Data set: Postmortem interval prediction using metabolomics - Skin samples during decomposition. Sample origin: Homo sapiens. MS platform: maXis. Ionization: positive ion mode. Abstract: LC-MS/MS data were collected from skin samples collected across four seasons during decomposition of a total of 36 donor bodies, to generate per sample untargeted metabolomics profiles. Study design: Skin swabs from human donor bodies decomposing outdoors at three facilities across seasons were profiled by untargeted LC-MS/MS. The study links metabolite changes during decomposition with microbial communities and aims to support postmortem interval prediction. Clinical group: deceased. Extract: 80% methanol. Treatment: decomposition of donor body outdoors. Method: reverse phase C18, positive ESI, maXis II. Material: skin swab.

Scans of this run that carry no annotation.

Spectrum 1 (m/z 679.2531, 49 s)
127.1589 3
337.0434 6
337.1061 48
338.1107 11
339.0972 4
365.0647 6
365.1387 100
366.1381 31
367.1491 8
477.0221 3

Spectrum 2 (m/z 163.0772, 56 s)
105.0291 100

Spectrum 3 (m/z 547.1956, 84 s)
105.1332 4
217.0803 15
233.0547 9
233.0879 17
234.0883 16
283.0213 15
295.7299 4
337.0273 19
337.1092 100
338.1062 31
339.1168 21
429.2513 10
485.2529 8

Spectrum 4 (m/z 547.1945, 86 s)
140.9297 5
233.0771 10
258.9390 6
261.1133 10
291.0634 7
337.0356 28
337.0977 100
338.0487 9
338.1068 19
339.7146 4
347.2228 8
354.6644 4
361.8650 4
379.0273 9
392.0595 4
420.9498 4
531.5338 15

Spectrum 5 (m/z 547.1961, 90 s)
217.0742 10
233.0808 24
234.0661 3
236.0669 16
292.1458 5
337.0495 22
337.1053 95
338.1060 100
339.0857 17
339.1282 21
341.0425 4
372.4549 5
468.1237 7

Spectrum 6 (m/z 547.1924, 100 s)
224.1500 7
233.0670 27
234.0831 8
261.1018 11
332.4131 3
337.1047 100
338.1054 28
338.2246 5
339.1144 16
358.1785 5
463.1786 6

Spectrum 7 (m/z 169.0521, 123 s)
125.0629 13
141.0576 31
169.0516 100

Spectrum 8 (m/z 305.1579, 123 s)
85.1146 26
137.0434 15
138.0626 11
155.0242 17
163.0253 13
169.0429 12
249.8704 4
303.0391 12
305.1548 100

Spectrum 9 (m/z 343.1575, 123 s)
105.0205 10
105.0355 26
163.0760 100
164.0795 27
234.0540 10
322.1100 12
334.6623 4
334.7312 5

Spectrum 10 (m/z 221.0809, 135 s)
99.0486 4
99.0712 9
121.1042 14
138.0175 4
163.0795 12
199.0315 14
221.0776 100

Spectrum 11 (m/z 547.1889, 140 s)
181.0341 5
232.9859 5
233.0802 25
234.0808 6
235.0995 3
257.1190 5
307.1252 3
307.1605 3
336.9559 6
337.0044 6
337.1064 100
337.1599 5
338.0273 4
338.0710 7
338.1107 17
339.0880 8
339.1263 5
340.2288 5
366.1140 4
387.1094 6
410.0493 4
433.9359 7
471.1180 4
489.1402 4
497.1701 5
523.1102 7
545.1116 4

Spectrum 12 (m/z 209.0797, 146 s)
149.0578 36
152.0965 17
209.0784 100

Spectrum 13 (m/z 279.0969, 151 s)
127.8937 20
148.0889 42
171.1253 73
177.0722 53
189.0539 63
197.0437 61
205.0565 100
250.1181 42
251.9075 44
277.1771 12

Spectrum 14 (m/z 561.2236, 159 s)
126.0891 8
213.0120 8
213.0377 9
221.0253 11
224.0681 10
225.0263 9
234.1566 8
249.0250 10
249.0549 19
249.0803 27
261.1209 15
263.1078 7
281.1347 7
297.1040 14
301.1589 8
323.1242 7
323.1569 12
328.1462 7
333.0578 9
337.0918 24
364.0299 9
386.1335 12
387.0779 18
387.1353 100
388.0836 10
391.1854 7
405.1336 10
533.2247 8

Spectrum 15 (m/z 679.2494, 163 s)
249.1170 6
337.1035 48
338.1133 12
365.0321 3
365.0709 5
365.1362 100
366.1385 24
367.1550 5

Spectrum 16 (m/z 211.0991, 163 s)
105.0350 44
106.0193 7
124.1185 18
133.0584 9
143.9966 18
149.0229 8
149.0598 100
150.0685 14
153.0963 15
162.0038 3
162.0770 12
167.0437 12
167.0641 12
183.1026 15
192.1071 12
193.0855 14
195.0880 16

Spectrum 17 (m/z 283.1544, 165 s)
105.0342 53
111.0790 91
127.1140 73
143.0914 85
158.0120 25
171.1337 88
178.0973 52
179.0795 64
181.1480 71
187.1105 49
189.1636 68
195.1822 80
203.1152 61
207.1037 83
239.0688 60
247.1159 69
247.1425 51
247.2278 81
249.1491 56
263.1456 25
264.0658 59
265.0970 53
265.1188 45
265.2528 55
265.2662 81
266.2172 88
267.1550 19
281.1450 100

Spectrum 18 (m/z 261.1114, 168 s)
173.0636 75
179.1106 71
197.1528 57
207.1377 100
218.1675 96
227.1629 30
243.1212 28
244.7892 21
259.0302 46

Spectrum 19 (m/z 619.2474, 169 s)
160.9886 25
196.0878 26
221.0204 26
226.9216 33
237.0985 34
261.0215 25
267.1206 29
281.1496 30
289.9388 26
294.1379 34
303.1414 39
305.1318 39
307.1494 57
311.1405 49
323.1537 27
331.1275 38
337.0544 33
337.1129 94
349.1110 100
350.0956 31
351.9429 30
353.1803 39
365.0899 34
365.1440 51
458.0197 30
458.1006 25
473.2097 39
538.1194 24

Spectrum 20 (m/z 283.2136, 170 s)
97.0952 13
99.1136 13
101.0624 10
112.0818 20
123.0412 12
157.1194 11
158.0503 18
167.1366 10
168.1498 10
181.1655 14
183.1039 15
185.1598 10
185.1913 17
187.0737 13
189.0898 10
224.1991 9
239.1257 13
242.1148 11
247.1709 10
247.2504 15
263.0924 10
263.1980 10
265.1112 13
265.1438 21
265.2493 12
281.0871 9
281.1102 13
283.2146 100

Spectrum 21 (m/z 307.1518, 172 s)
137.0334 25
173.0626 26
177.0790 26
179.0965 33
181.0506 24
187.0968 22
188.1507 9
190.8173 9
217.2129 10
217.9912 35
238.0601 34
238.2848 32
243.1847 18
248.1473 11
250.1171 31
265.1319 29
267.0677 23
285.0688 25
289.1435 14
289.1990 25
291.1829 9
305.1387 28
307.1533 100

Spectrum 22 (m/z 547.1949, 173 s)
133.0844 9
135.1022 5
153.0561 4
177.1117 4
181.0787 4
233.0764 19
236.0745 6
243.0738 4
249.1178 4
251.1308 4
261.1084 3
267.1356 3
283.1684 5
312.1978 3
336.9738 5
337.1025 100
338.1042 20
339.1174 9
365.0560 3
366.1264 3
371.2313 4
406.1257 4
443.1238 5
527.3093 3
539.0829 3
544.1498 6
545.0891 5
545.1998 3

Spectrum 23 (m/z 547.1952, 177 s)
145.0760 5
209.0891 5
228.0638 5
231.1462 6
233.0802 12
238.1587 5
246.0631 5
247.9366 7
261.0997 4
262.0977 4
267.1502 26
299.0906 4
305.1236 5
308.0864 4
313.1134 5
337.0418 5
337.1066 100
338.1123 9
339.1982 4
353.1749 5
387.1904 5
401.1237 4
434.2538 7
469.2643 5
492.1769 4
545.0860 5
545.1353 5
545.1989 19

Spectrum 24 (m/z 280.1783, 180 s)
123.1194 32
149.0265 36
168.1149 9
183.0813 25
184.0869 9
189.1113 41
197.0065 24
209.0610 21
217.1278 24
219.2108 19
227.1045 26
227.1308 35
229.0438 26
233.0573 18
245.0719 25
245.1100 27
245.1371 100
246.1530 31
263.1625 19

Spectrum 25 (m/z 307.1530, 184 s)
105.0428 9
113.0114 8
131.9177 3
173.0513 5
175.0282 9
227.1056 8
284.0514 6
291.1651 8
298.2328 3
305.1385 10
307.1499 100

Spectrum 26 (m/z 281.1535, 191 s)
105.0700 40
107.0436 100
120.0900 22
121.1044 26
133.0685 56
135.1230 24
147.0832 33
161.0915 34
181.0812 26
187.1151 72
192.0834 21
195.0984 21
199.1186 19
205.1250 26
208.0225 17
213.1873 31
227.0026 36
245.2029 19
247.2292 23
263.1698 27
268.0904 38
269.2599 9
279.1244 17

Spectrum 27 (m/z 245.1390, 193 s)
169.0538 44
183.1139 52
189.0483 71
210.0982 46
226.2172 63
227.1259 100

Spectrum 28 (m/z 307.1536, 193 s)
149.0283 11
155.1017 12
169.1263 13
193.1902 4
205.1190 17
209.0643 19
212.9752 15
233.1020 12
233.1197 10
239.0936 15
261.2063 15
273.1354 9
305.0946 9
305.2132 13
305.2348 10
307.1548 100

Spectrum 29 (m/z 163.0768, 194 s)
105.0147 24
105.0338 20
106.0326 12
122.0894 11
131.9680 5
163.0804 100

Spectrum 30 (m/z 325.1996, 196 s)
99.0847 11
105.0352 9
115.0614 12
143.0975 19
149.0698 10
159.0962 11
163.1416 10
165.0889 12
169.0411 20
169.0828 16
193.1568 11
208.1349 11
217.1270 14
222.0944 22
230.0712 12
251.0702 24
263.1605 10
265.2546 9
265.9934 12
267.0329 18
269.0392 9
285.1512 16
289.1414 10
304.1649 12
307.1437 29
307.1870 13
323.1415 15
325.1996 100

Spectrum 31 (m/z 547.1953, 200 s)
233.0796 15
337.1048 100
338.1055 18
339.1208 3

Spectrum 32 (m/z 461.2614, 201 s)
83.0404 32
125.1003 16
133.0886 43
149.0653 20
163.0807 14
175.0948 12
193.1051 16
211.1766 14
229.0743 17
233.0780 100
234.0751 15
234.1036 12
251.1566 59
252.1706 14
253.1020 13
253.1365 14
265.1459 16
279.0857 16
287.1515 15
291.0788 12
306.1129 18
309.1968 13
321.1567 13
332.1690 18
356.1578 15
359.2325 12
361.2328 13
411.2741 14

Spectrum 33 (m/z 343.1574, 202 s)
100.1050 4
105.0138 4
105.0360 22
133.0998 4
135.0792 4
163.0304 11
163.0755 100
164.0522 5
164.0781 4
179.1140 5
181.0484 5
191.1286 3
221.1564 4
243.0918 4
247.1097 4
267.0637 3
289.1225 4
307.2217 4
325.1649 5
327.1433 4
341.1566 4

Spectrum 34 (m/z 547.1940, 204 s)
233.0803 13
337.0317 5
337.1057 100
338.1110 16

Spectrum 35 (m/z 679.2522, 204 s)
189.1261 5
209.1324 3
274.1065 3
335.1712 4
336.1879 6
337.0511 3
337.1042 51
338.1101 14
340.9573 3
349.2005 5
351.2156 5
365.1366 100
366.0978 8
366.1393 23
367.1295 6
367.1550 8
367.2180 6
373.0390 4
539.0825 3

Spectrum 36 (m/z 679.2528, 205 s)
85.0271 3
93.0686 4
95.0484 3
105.0410 3
109.0604 3
153.0842 3
177.1012 4
183.1115 3
235.0888 3
261.1719 3
335.1819 16
337.1075 67
338.1092 11
339.1851 4
351.1875 7
351.2201 7
352.2281 5
364.9830 3
365.0057 4
365.1365 100
366.1351 26
366.1803 3
367.1397 6
367.2071 4
409.1666 5

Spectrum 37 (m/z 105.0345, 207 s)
103.4140 13
105.0355 100

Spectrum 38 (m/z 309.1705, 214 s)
109.1025 24
147.1158 18
149.0556 10
153.0908 13
189.0833 11
189.1283 9
190.1355 10
193.1225 10
196.9853 9
197.1122 13
205.1274 17
209.1136 9
231.1657 9
233.1450 13
243.1078 13
245.0410 14
245.0692 8
251.1601 15
251.1913 14
252.1251 9
273.0754 14
273.1906 23
275.1291 10
287.1132 13
288.1556 12
307.1537 21
307.1909 18
309.1680 100

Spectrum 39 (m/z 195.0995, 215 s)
107.0853 13
115.9997 11
148.9527 3
152.0554 14
177.1198 23
195.0985 100

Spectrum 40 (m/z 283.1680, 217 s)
97.0655 16
105.0319 16
107.0275 15
107.0473 100
108.0735 7
111.1183 21
117.0528 14
163.0934 22
178.9899 25
181.1990 13
186.1499 22
189.1173 13
190.1235 15
209.0692 20
212.9557 22
214.9985 13
225.0677 25
226.0856 12
242.1660 12
248.2375 13
259.0266 12
264.1680 11
265.2513 23
266.1675 14
268.0546 13
269.0504 18
271.0663 18
281.1429 17

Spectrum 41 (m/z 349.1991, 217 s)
123.1230 69
163.0679 41
173.0244 70
173.1056 47
183.0414 44
189.1212 83
190.0233 53
191.0801 75
191.1093 80
203.1268 55
211.1077 53
215.0268 36
227.0692 72
238.1608 53
251.1536 67
263.1206 50
265.1056 47
265.1658 43
286.0007 58
289.1315 51
293.2115 31
297.1985 56
326.0963 34
331.1910 59
333.1277 34
347.1225 100
347.1849 70
347.2322 64

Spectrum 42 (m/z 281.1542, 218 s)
95.0445 69
95.0833 77
97.1024 66
107.0519 100
109.0977 69
147.0430 61
155.1042 48
161.1314 49
162.9974 67
163.1556 57
165.0705 46
167.1450 67
179.1651 65
187.1104 81
191.1698 53
193.0529 68
197.0634 82
199.0671 69
205.0431 79
211.0542 51
211.0809 89
212.0590 52
225.0929 82
247.1794 54
252.1198 66
263.1326 69
263.2388 55
265.2620 69

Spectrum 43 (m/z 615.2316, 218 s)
149.0578 34
167.0699 18
171.1094 16
175.1063 13
191.1493 16
219.0925 14
228.1973 13
233.0705 26
235.1374 16
245.1214 13
275.0943 17
279.1670 17
297.1367 23
298.1896 13
303.1247 40
306.1518 15
337.1054 46
348.9828 14
349.1030 13
351.1628 14
351.1882 15
356.2316 17
379.1773 13
415.2035 18
416.2043 22
447.2616 18
574.2094 13
615.2373 100

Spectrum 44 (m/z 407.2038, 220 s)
103.0394 14
119.0824 14
133.0794 11
143.0720 10
215.1320 12
219.1516 10
231.1116 10
234.0900 11
234.1120 13
235.0950 9
237.1540 21
238.1595 13
250.1038 22
251.1053 13
251.1357 23
294.0935 10
295.1251 9
305.0833 10
309.1827 11
339.2266 10
347.1425 10
365.2380 10
373.0711 9
388.1929 10
405.0168 9
405.1860 32
405.2563 12
407.2052 100

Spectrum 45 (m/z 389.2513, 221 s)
105.0368 5
113.1293 4
123.0738 4
125.0779 4
149.0213 6
152.0474 5
156.0740 4
165.0822 8
170.0556 5
176.0105 4
179.0056 5
183.1404 6
211.0999 4
217.0900 4
219.0099 5
224.0892 4
235.1015 6
245.1467 4
286.0679 4
289.0973 6
315.1902 5
325.1953 4
331.1411 5
334.9896 4
343.2344 4
370.1855 5
373.1879 4
389.2550 100

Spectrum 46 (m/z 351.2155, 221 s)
111.0054 6
123.0825 5
127.0733 6
136.0838 11
151.0290 10
169.0859 9
175.1196 7
207.1067 10
207.1441 5
208.1029 5
211.0890 7
213.1133 9
219.1389 7
225.1381 5
247.0685 6
250.1435 5
267.1655 6
273.1593 6
283.0923 7
289.2087 6
301.0948 7
315.1086 6
331.2401 4
333.1877 10
335.1921 6
349.1823 39
349.2714 6
351.2118 100

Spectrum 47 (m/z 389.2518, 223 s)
111.0723 11
133.0880 12
149.0792 8
167.0631 11
171.1024 8
189.0807 9
195.0773 11
203.0694 9
233.0779 11
261.0776 9
263.0374 8
277.0830 9
278.1147 8
281.0835 8
303.1860 11
326.1128 8
333.2195 8
337.1022 19
339.1245 13
351.1093 9
351.2565 8
352.0968 8
357.0918 10
363.1698 8
369.1405 8
373.1844 14
387.1393 12
389.2525 100

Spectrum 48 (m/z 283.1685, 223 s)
97.1056 15
107.0292 27
107.0485 100
108.0553 9
139.1126 4
175.1227 6
181.0509 11
182.0806 4
183.0873 12
189.1289 16
195.1410 29
213.1516 18
216.8512 5
227.2482 5
238.1813 11
247.0932 13
247.1934 24
265.1075 8
266.1787 10
281.0627 10
281.1419 11
283.1657 88

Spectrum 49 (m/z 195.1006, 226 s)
109.0644 100
133.1017 69
135.0463 61

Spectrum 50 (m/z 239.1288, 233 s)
105.0326 53
109.0871 58
111.1195 26
149.0514 32
163.0234 47
163.0671 100
163.1166 44
164.0785 65
165.0653 44
220.1323 24
221.0906 36
221.1194 24
237.0450 12

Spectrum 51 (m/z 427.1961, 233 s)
93.0650 13
159.0815 10
173.0765 9
183.1051 17
187.0782 11
208.0395 9
210.0785 12
215.1443 9
221.1177 10
233.0777 14
235.0448 12
239.1219 10
245.1282 9
267.1428 10
277.1596 8
293.1215 11
305.0669 9
337.1014 10
347.2213 8
351.2090 9
353.2025 9
365.1099 9
393.1727 8
407.2313 9
409.2246 17
425.2025 21
425.6640 8
427.1955 100
